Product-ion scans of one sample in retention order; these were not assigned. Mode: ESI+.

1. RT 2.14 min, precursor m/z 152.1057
#Mass	INTENSITY
120.030	110
129.033	181
131.042	83
138.043	235
140.033	89
147.053	62
152.103	999

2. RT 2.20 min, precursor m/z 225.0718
#Mass	INTENSITY
81.031	56
87.044	56
93.069	50
95.051	72
101.015	66
105.029	88
109.087	69
113.960	58
123.077	61
125.049	64
129.069	64
129.088	56
137.098	72
141.088	64
151.107	56
152.070	56
153.064	64
159.977	90
165.044	48
165.089	96
169.960	82
171.077	64
179.065	42
181.080	48
182.987	61
191.101	77
195.932	77
207.137	146
214.100	74
217.037	69
223.019	53
225.073	999

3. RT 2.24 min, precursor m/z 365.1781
#Mass	INTENSITY
125.091	21
129.061	18
132.072	22
162.996	19
163.075	26
169.080	19
178.090	20
180.993	33
181.045	34
183.049	28
185.079	88
195.048	20
207.057	22
211.086	22
212.079	19
223.098	26
225.991	30
236.878	22
243.095	32
247.075	18
279.055	35
283.093	19
285.101	30
286.098	18
288.060	18
291.093	18
294.087	25
303.102	18
329.123	18
335.124	28
346.149	23
347.168	485
347.216	22
363.162	94
363.203	33
365.179	999

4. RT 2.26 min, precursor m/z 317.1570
#Mass	INTENSITY
85.023	28
102.088	24
103.093	54
105.032	56
115.039	29
124.119	24
133.026	25
141.049	25
148.995	23
149.058	999
150.060	237
167.032	24
167.071	25
170.055	24
175.003	27
183.067	32
185.079	91
195.056	29
197.076	41
201.092	32
211.093	27
212.163	23
220.068	40
235.104	29
243.049	52
245.066	25
252.062	28
253.061	43
259.115	227
260.115	28
263.157	26
287.078	25
291.076	23
299.115	49
300.181	35
317.155	645

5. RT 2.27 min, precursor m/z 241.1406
#Mass	INTENSITY
83.044	33
99.040	39
100.937	39
123.078	33
125.092	36
129.017	48
131.970	44
137.096	56
139.077	50
147.115	73
152.040	33
153.052	41
153.089	50
158.029	52
158.088	41
161.025	48
164.074	33
179.068	37
183.007	36
185.105	36
196.130	50
196.167	48
196.924	37
201.020	92
201.249	81
202.105	37
203.055	44
205.122	47
207.136	39
210.031	73
218.064	44
219.033	84
223.095	44
224.133	37
225.963	39
241.141	999

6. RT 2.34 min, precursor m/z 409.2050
#Mass	INTENSITY
103.037	139
105.027	128
127.042	171
137.104	214
141.090	139
146.043	150
147.083	369
167.070	176
194.085	139
197.114	166
211.091	208
213.069	139
223.083	134
233.082	134
239.072	155
241.133	235
251.065	128
251.122	219
261.124	128
263.108	144
278.143	166
291.099	134
299.153	144
309.101	144
317.059	139
319.087	139
322.090	251
345.094	134
353.099	144
371.263	182
387.096	160
391.197	769
392.200	128
393.244	224
404.119	171
407.189	999

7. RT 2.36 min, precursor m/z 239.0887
#Mass	INTENSITY
84.041	70
105.030	75
111.979	83
123.078	66
124.029	87
125.051	104
135.040	87
135.945	95
136.080	108
140.041	79
141.086	87
144.011	112
163.073	448
165.092	116
173.034	91
182.991	116
192.058	116
193.048	83
193.097	91
203.075	83
203.107	191
205.114	91
206.025	70
209.971	83
211.104	75
211.143	79
216.034	141
217.009	91
219.004	79
220.065	87
220.118	100
221.113	87
223.131	249
228.100	70
235.033	75
239.090	999

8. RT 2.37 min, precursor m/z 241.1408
#Mass	INTENSITY
85.034	17
86.066	23
99.078	17
105.028	17
110.063	19
125.093	20
126.051	39
129.063	15
134.095	19
135.080	25
141.090	20
144.060	32
149.016	15
150.060	15
160.979	17
163.071	17
167.062	21
170.083	19
177.093	14
177.957	17
178.982	18
179.069	17
187.072	21
189.073	24
195.057	18
205.118	15
207.090	23
207.140	56
212.106	16
222.045	17
222.100	23
223.105	33
223.136	39
225.077	20
225.176	17
241.140	999

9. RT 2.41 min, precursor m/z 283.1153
#Mass	INTENSITY
99.041	29
128.033	34
131.044	25
137.095	61
139.064	25
149.014	25
167.067	29
169.111	32
177.090	23
191.109	26
196.008	23
206.124	30
207.087	23
209.083	50
215.033	25
215.082	44
223.001	53
229.123	27
231.109	27
235.067	23
236.089	30
241.012	76
251.084	31
259.025	186
261.068	37
264.120	25
265.143	209
266.140	67
267.186	41
268.088	42
271.098	31
277.036	32
278.035	30
279.047	27
281.134	186
283.116	999

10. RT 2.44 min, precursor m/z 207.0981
#Mass	INTENSITY
83.079	90
89.054	74
99.075	67
105.026	57
116.988	111
123.075	148
127.107	90
137.057	77
139.077	77
141.095	84
147.076	97
149.094	848
149.123	90
151.065	87
153.038	107
153.085	54
154.963	74
156.051	131
161.058	70
162.093	54
165.053	70
171.027	70
171.104	74
173.023	67
173.097	60
173.130	87
178.118	64
187.064	90
188.127	57
189.056	67
189.077	67
196.012	80
197.076	90
199.058	54
207.097	999

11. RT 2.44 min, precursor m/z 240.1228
#Mass	INTENSITY
83.005	47
117.094	40
126.041	51
126.061	96
127.074	55
127.109	77
137.073	36
143.058	47
145.994	62
147.045	45
151.071	74
153.124	41
155.069	53
156.046	57
157.082	43
159.116	64
161.096	87
163.070	111
164.076	104
175.108	47
180.059	34
185.084	38
189.085	45
194.133	34
195.095	43
196.068	49
203.053	66
203.992	47
205.095	47
207.149	38
221.043	36
223.098	81
223.130	40
224.133	40
238.119	47
240.122	999

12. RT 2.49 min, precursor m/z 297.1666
#Mass	INTENSITY
79.047	35
84.090	44
87.041	41
125.099	40
130.072	34
143.097	38
145.056	38
153.096	65
160.071	34
163.038	38
169.033	46
176.081	32
184.139	35
189.145	40
191.085	34
191.109	43
193.077	53
195.067	49
197.117	38
204.142	43
235.131	50
240.254	40
251.107	41
257.022	34
259.030	38
265.019	40
267.125	47
268.802	65
278.093	38
279.129	35
280.078	35
294.072	34
295.115	94
295.142	80
295.187	44
297.167	999

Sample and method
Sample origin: Homo sapiens
Acquired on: maXis
Sample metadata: clinical group: healthy; material: skin
Project: DrugMetabolism
